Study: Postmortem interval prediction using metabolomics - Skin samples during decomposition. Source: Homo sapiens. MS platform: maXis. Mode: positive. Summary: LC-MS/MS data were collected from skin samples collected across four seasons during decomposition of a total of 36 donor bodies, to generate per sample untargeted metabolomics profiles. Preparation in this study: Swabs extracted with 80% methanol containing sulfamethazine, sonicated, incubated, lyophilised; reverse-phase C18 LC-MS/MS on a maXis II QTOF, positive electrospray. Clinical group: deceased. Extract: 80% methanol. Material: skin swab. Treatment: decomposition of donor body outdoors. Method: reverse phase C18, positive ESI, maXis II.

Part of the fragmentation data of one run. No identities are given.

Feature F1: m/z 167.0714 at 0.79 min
m/z (Th),Intensity
84.9544,0.177
84.9646,0.137
100.9883,0.100
105.0594,0.025
120.0745,0.102
125.9827,0.067
143.9990,0.350
149.1323,0.137
162.0026,0.073
163.0331,0.096
167.0697,1.000

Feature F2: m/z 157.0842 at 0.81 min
m/z (Th),Intensity
106.0383,0.095
110.1027,0.019
124.9996,0.114
139.0092,0.085
139.0730,0.053
151.9648,0.077
157.0880,1.000

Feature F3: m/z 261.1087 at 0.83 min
m/z (Th),Intensity
105.0284,0.021
112.0831,0.015
127.1460,0.009
128.0452,0.030
179.0314,0.017
200.0959,0.023
215.0468,0.023
216.9860,0.023
228.7665,0.006
235.0544,0.026
242.0893,0.019
244.1123,0.016
261.1073,1.000

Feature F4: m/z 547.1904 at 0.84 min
m/z (Th),Intensity
233.0780,0.113
337.1016,1.000
338.0133,0.023
338.1069,0.237
339.1044,0.028

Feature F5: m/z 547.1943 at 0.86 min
m/z (Th),Intensity
233.0737,0.190
234.0768,0.038
337.1029,1.000
338.0630,0.050
338.1114,0.215
339.0998,0.029
339.2135,0.021

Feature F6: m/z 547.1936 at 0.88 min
m/z (Th),Intensity
233.0810,0.101
234.0924,0.027
337.1028,1.000
338.0680,0.047
338.1116,0.183

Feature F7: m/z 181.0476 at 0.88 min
m/z (Th),Intensity
105.0327,0.205
157.9608,0.295
159.9621,0.620
181.0474,1.000

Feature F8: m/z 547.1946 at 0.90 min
m/z (Th),Intensity
233.0791,0.168
234.0772,0.028
337.1032,1.000
338.1077,0.215
339.1106,0.034

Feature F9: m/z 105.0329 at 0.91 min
m/z (Th),Intensity
105.0336,1.000
105.0698,0.376

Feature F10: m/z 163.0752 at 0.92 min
m/z (Th),Intensity
91.0523,0.015
105.0074,0.069
105.0308,0.288
135.0060,0.052
158.9633,0.074
159.0739,0.020
163.0733,1.000

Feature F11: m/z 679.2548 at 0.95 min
m/z (Th),Intensity
337.0199,0.027
337.1023,0.489
338.0732,0.037
338.1125,0.089
365.0463,0.034
365.1356,1.000
366.1392,0.174
367.1269,0.035
367.1478,0.033

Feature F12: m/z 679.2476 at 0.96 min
m/z (Th),Intensity
337.1030,0.502
338.1021,0.110
365.1353,1.000
366.1415,0.219
367.1435,0.050

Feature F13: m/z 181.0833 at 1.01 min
m/z (Th),Intensity
105.0276,0.174
128.0159,0.246
155.0680,0.201
159.9724,0.330
176.9809,0.133
181.0802,1.000

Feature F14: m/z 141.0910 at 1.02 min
m/z (Th),Intensity
95.0885,0.302
97.0691,0.125
113.9674,0.319
123.0815,0.286
141.0928,1.000

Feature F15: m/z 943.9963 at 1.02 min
m/z (Th),Intensity
123.0357,0.072
209.1264,0.115
325.9904,0.048
373.1282,0.058
395.0294,0.054
436.9065,0.047
551.1075,0.065
594.9396,0.044
638.8966,0.070
647.0590,0.059
663.2812,0.056
663.3312,0.059
663.3669,0.053
676.0563,0.037
747.1021,0.039
808.8380,0.040
824.9535,0.039
943.9953,1.000

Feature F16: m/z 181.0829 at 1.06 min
m/z (Th),Intensity
87.0776,0.114
105.0247,0.066
136.0833,0.094
138.0681,0.073
141.9619,0.124
155.1070,0.084
157.9859,0.092
159.9659,0.056
165.0758,0.056
165.1129,0.142
177.9688,0.069
181.0829,1.000

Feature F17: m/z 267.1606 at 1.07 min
m/z (Th),Intensity
111.1126,0.956
160.9933,0.750
163.0712,0.765
191.0140,0.588
193.0469,1.000
245.0493,0.780
249.0465,0.632
251.1893,0.721

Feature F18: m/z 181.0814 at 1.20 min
m/z (Th),Intensity
83.0883,0.754
95.9624,0.275
113.9635,0.551
165.0413,0.754
177.9780,1.000

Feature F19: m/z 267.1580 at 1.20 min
m/z (Th),Intensity
167.0703,0.104
176.1167,0.174
179.0316,0.117
188.1005,0.152
192.1884,0.149
240.0872,0.120
245.0375,0.104
251.1335,0.168
263.0836,0.047
265.1493,0.222
267.1545,1.000

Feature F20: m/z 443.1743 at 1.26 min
m/z (Th),Intensity
188.0694,0.186
194.0153,0.070
205.0803,0.079
207.9232,0.066
230.9618,0.062
233.0084,0.071
233.0728,1.000
234.0650,0.060
241.1073,0.094
249.0728,0.055
256.0892,0.075
261.0886,0.117
261.1163,0.053
267.1463,0.066
283.1184,0.056
299.0306,0.048
305.1815,0.055
333.0758,0.048

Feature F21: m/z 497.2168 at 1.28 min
m/z (Th),Intensity
112.0780,0.046
195.1067,0.034
202.0520,0.033
261.1087,0.168
269.1259,0.045
315.0275,0.041
337.0058,0.047
337.0302,0.063
337.1047,1.000
337.8942,0.050
338.0331,0.054
338.1076,0.250
339.0412,0.065
365.1456,0.042
379.1295,0.033
381.1139,0.041
411.0891,0.052
467.0892,0.036

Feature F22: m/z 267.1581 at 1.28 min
m/z (Th),Intensity
172.0947,0.213
182.0350,0.213
183.0937,0.203
196.9990,0.262
204.9838,0.386
205.0498,0.188
217.0368,0.282
231.0551,0.257
261.0719,0.119
265.0712,0.252
265.0893,0.342
267.1617,1.000

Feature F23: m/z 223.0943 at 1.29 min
m/z (Th),Intensity
105.0375,0.151
116.9883,0.198
155.0839,0.060
203.0485,0.148
205.0972,0.151
223.0934,1.000

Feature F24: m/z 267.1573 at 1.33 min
m/z (Th),Intensity
155.1056,0.169
179.0977,0.218
224.0371,0.078
225.1665,0.296
248.2521,0.107
249.1555,0.045
250.1501,0.206
251.2357,0.115
267.1547,1.000

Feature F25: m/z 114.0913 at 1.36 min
m/z (Th),Intensity
114.0494,0.154
114.0916,1.000

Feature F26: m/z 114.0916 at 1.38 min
m/z (Th),Intensity
114.0923,1.000

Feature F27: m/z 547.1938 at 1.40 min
m/z (Th),Intensity
115.9604,0.030
233.0413,0.036
233.0800,0.131
251.0153,0.029
252.0093,0.041
337.0427,0.104
337.1029,1.000
338.1174,0.143
355.1018,0.020
365.1333,0.021
374.1524,0.021
407.0626,0.055

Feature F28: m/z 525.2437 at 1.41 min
m/z (Th),Intensity
105.0276,0.077
191.0527,0.048
211.0635,0.047
230.0267,0.063
233.0791,0.046
261.0996,0.043
286.1347,0.068
299.1272,0.063
337.0504,0.058
337.0732,0.044
337.1027,0.100
363.9291,0.046
364.9871,0.051
365.0118,0.043
365.0633,0.093
365.1330,1.000
366.1340,0.283
367.1265,0.062

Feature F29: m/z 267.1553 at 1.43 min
m/z (Th),Intensity
179.1422,0.113
183.1753,0.172
195.1002,0.246
222.1270,0.125
233.0677,0.043
249.1401,0.133
267.1527,1.000

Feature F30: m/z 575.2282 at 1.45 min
m/z (Th),Intensity
233.0752,0.186
247.9333,0.044
260.9890,0.052
261.1102,0.441
262.1095,0.096
265.0616,0.051
282.0845,0.061
309.0561,0.048
336.9733,0.053
337.1006,1.000
338.0390,0.070
338.1053,0.166
339.1063,0.061
365.0369,0.044
365.0551,0.043
365.1331,0.846
366.1375,0.210
367.1342,0.073

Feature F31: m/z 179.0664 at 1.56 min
m/z (Th),Intensity
133.0649,0.306
143.0615,0.227
179.0678,1.000

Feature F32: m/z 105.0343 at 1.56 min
m/z (Th),Intensity
95.1288,0.055
95.3760,0.112
105.0356,1.000

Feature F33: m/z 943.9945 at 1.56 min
m/z (Th),Intensity
289.0353,0.087
333.9597,0.078
377.0747,0.097
381.2870,0.070
543.0670,0.095
561.0903,0.113
600.3592,0.109
601.9092,0.083
633.2660,0.085
663.3493,0.074
663.8790,0.087
675.8660,0.074
759.1790,0.064
781.1575,0.115
808.8870,0.078
902.0238,0.064
903.9978,0.083
943.9818,1.000

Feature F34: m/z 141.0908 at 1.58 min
m/z (Th),Intensity
95.0823,0.146
97.0629,0.626
97.9651,0.208
99.0751,0.160
113.1014,0.410
116.0038,0.171
123.0825,0.270
125.1023,0.202
141.0937,1.000

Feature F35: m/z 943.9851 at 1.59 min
m/z (Th),Intensity
453.9357,0.083
480.4891,0.097
487.0890,0.083
528.9935,0.132
625.2075,0.039
661.2053,0.076
671.0494,0.050
676.0696,0.043
789.8912,0.074
830.3313,0.050
867.8948,0.048
894.2642,0.039
901.9191,0.068
932.6069,0.056
937.3985,0.025
943.9855,1.000

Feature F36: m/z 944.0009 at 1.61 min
m/z (Th),Intensity
329.0335,0.097
376.9475,0.076
385.0411,0.053
394.8380,0.035
395.4072,0.044
405.0282,0.090
413.1343,0.049
528.0090,0.032
533.1274,0.060
545.9656,0.046
588.1329,0.047
619.9645,0.044
654.0907,0.046
685.3594,0.056
694.9868,0.072
902.1404,0.050
933.2179,0.042
943.9928,1.000

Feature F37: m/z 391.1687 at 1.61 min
m/z (Th),Intensity
121.0650,0.112
175.0704,0.048
181.0504,0.066
181.0852,0.063
211.7510,0.023
212.1220,0.044
231.1877,0.021
232.9050,0.064
233.0113,0.021
233.0772,1.000
234.0602,0.057
234.0853,0.158
322.1090,0.060
343.0275,0.040
347.1771,0.027
372.1964,0.066
374.1619,0.062

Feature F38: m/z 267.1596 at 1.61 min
m/z (Th),Intensity
106.0359,0.606
118.0129,0.318
158.0920,0.568
181.0029,0.265
188.1200,0.424
191.1039,0.220
213.1503,0.470
235.1801,0.296
247.0700,0.242
267.1584,1.000

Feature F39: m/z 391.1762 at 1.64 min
m/z (Th),Intensity
127.0410,0.069
149.0648,0.088
150.0298,0.088
167.0385,0.107
181.0877,0.123
195.0632,0.049
201.0510,0.043
205.0807,0.042
232.9859,0.060
233.0789,1.000
233.8497,0.048
234.0458,0.060
234.0864,0.064
285.0717,0.063
299.0590,0.062
332.2269,0.035
382.0561,0.050
389.1026,0.056

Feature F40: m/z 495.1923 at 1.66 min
m/z (Th),Intensity
152.0876,0.070
205.0621,0.069
213.0018,0.108
223.0842,0.061
245.0631,0.139
261.0882,0.053
261.1243,0.064
267.0535,0.123
283.0259,0.073
289.1656,0.070
327.0134,0.075
334.1032,0.044
337.1054,1.000
338.0748,0.153
340.8967,0.051
435.1339,0.037
436.1487,0.044
439.0976,0.062

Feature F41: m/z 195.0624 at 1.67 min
m/z (Th),Intensity
189.0509,0.040
195.0641,1.000

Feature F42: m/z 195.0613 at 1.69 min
m/z (Th),Intensity
105.0351,0.061
153.0500,0.102
174.0102,0.047
183.0578,0.087
185.8830,0.015
189.0443,0.059
195.0586,1.000

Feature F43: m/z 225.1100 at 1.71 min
m/z (Th),Intensity
121.1020,0.140
123.0973,0.061
159.9691,0.142
179.0796,0.117
184.9746,0.079
189.1315,0.173
190.0540,0.115
199.1017,0.065
225.1131,1.000

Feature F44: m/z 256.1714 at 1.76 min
m/z (Th),Intensity
93.0720,0.199
105.0370,0.202
115.0793,0.233
133.0848,0.230
160.9992,0.164
163.0668,0.307
163.1501,0.258
177.1165,0.136
183.0025,0.160
213.0510,0.240
231.0325,0.188
237.1482,0.261
237.2121,0.167
237.2396,0.129
239.1003,0.112
239.1451,1.000
240.1557,0.115
251.0719,0.143

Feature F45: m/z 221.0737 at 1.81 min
m/z (Th),Intensity
105.0314,1.000
156.0469,0.549
167.1059,0.563
185.1167,0.803
195.0683,0.690
215.0257,0.930
215.0838,0.620

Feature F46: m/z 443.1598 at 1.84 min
m/z (Th),Intensity
130.1086,0.060
149.1023,0.068
177.0193,0.075
189.0479,0.069
205.0762,0.051
211.1139,0.070
233.0782,1.000
234.0889,0.114
237.1259,0.048
244.0687,0.071
261.1063,0.066
261.1232,0.073
262.0561,0.100
282.1805,0.064
337.0939,0.155
343.1279,0.064
376.1565,0.053
400.0660,0.049

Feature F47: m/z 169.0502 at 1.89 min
m/z (Th),Intensity
151.0314,0.145
153.0841,0.135
161.9995,0.093
169.0468,1.000

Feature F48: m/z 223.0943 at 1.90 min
m/z (Th),Intensity
105.0341,0.005
127.0503,0.015
162.0924,0.014
164.0668,0.017
177.0779,0.013
200.0915,0.035
205.0868,0.019
206.0857,0.023
207.0934,0.014
207.1094,0.014
223.0930,1.000

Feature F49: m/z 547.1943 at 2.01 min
m/z (Th),Intensity
233.0769,0.136
283.0152,0.021
336.9892,0.030
337.1050,1.000
338.1122,0.232
339.1111,0.039
351.1512,0.022
365.1314,0.033
509.2790,0.020

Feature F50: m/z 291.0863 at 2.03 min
m/z (Th),Intensity
99.0466,0.122
123.0267,0.164
123.0480,0.649
125.0513,0.109
139.0396,1.000
147.0462,0.205
148.1226,0.094
165.0539,0.242
166.0582,0.176
167.0331,0.136
179.0769,0.102
180.0580,0.149
189.0387,0.122
207.0654,0.240
213.1039,0.121
224.9851,0.124
249.0734,0.106
272.1942,0.099

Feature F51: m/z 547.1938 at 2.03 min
m/z (Th),Intensity
233.0794,0.107
337.1038,1.000
338.1081,0.154
339.1162,0.051

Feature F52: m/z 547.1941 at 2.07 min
m/z (Th),Intensity
233.0746,0.142
234.0882,0.039
337.0093,0.025
337.1037,1.000
338.1102,0.156
339.1094,0.035

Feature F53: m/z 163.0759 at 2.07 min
m/z (Th),Intensity
105.0346,0.456
150.2497,0.031
163.0784,1.000

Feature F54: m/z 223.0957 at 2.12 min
m/z (Th),Intensity
145.0881,1.000
147.0840,0.250
161.1007,0.827
168.0454,0.346
176.0775,0.616
205.0045,0.731
205.0934,0.943
219.0340,0.904

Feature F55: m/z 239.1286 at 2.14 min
m/z (Th),Intensity
105.0303,0.309
106.0322,0.130
107.1365,0.063
163.0775,0.898
164.0711,0.312
197.9865,0.179
203.0632,0.070
217.0488,0.154
223.0971,0.221
235.0540,0.161
237.2057,0.218
239.1248,1.000

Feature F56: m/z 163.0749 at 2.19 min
m/z (Th),Intensity
105.0322,0.179
106.0448,0.091
160.0464,0.083
163.0730,1.000

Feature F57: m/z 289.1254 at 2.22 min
m/z (Th),Intensity
124.0872,0.056
163.0631,0.097
172.0676,0.059
174.1031,0.062
179.0003,0.075
183.0466,0.041
185.0068,0.062
190.1656,0.100
201.1171,0.111
206.0032,0.020
235.0266,0.120
237.0251,0.073
239.0536,0.041
255.1087,0.083
271.1436,0.080
272.1485,0.067
287.2150,0.059
289.1214,1.000

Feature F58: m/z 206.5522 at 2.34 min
m/z (Th),Intensity
100.0723,0.098
105.0326,1.000
143.9791,0.357
160.9954,0.589
162.0078,0.438
167.1037,0.464
190.0643,0.652
190.1524,0.339
197.0143,0.393

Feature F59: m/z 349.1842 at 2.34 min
m/z (Th),Intensity
105.0127,0.112
147.0495,0.075
153.0533,0.097
177.9284,0.078
179.0730,0.084
185.0389,0.106
185.0761,0.246
207.0957,0.090
210.1445,0.112
213.0886,0.078
226.0457,0.072
251.0958,0.064
258.1052,0.091
309.2131,0.085
331.1067,0.078
347.1628,0.078
347.2614,0.081
349.1880,1.000

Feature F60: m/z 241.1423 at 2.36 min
m/z (Th),Intensity
99.0492,0.097
109.0659,0.101
125.0578,0.096
126.0448,0.399
143.0925,0.114
163.0635,0.201
165.0587,0.211
166.0872,0.094
169.0004,0.087
205.0969,0.116
205.1226,0.131
207.1142,0.126
223.0655,0.171
223.0961,0.156
223.1390,0.154
224.1603,0.092
231.0210,0.101
241.1422,1.000
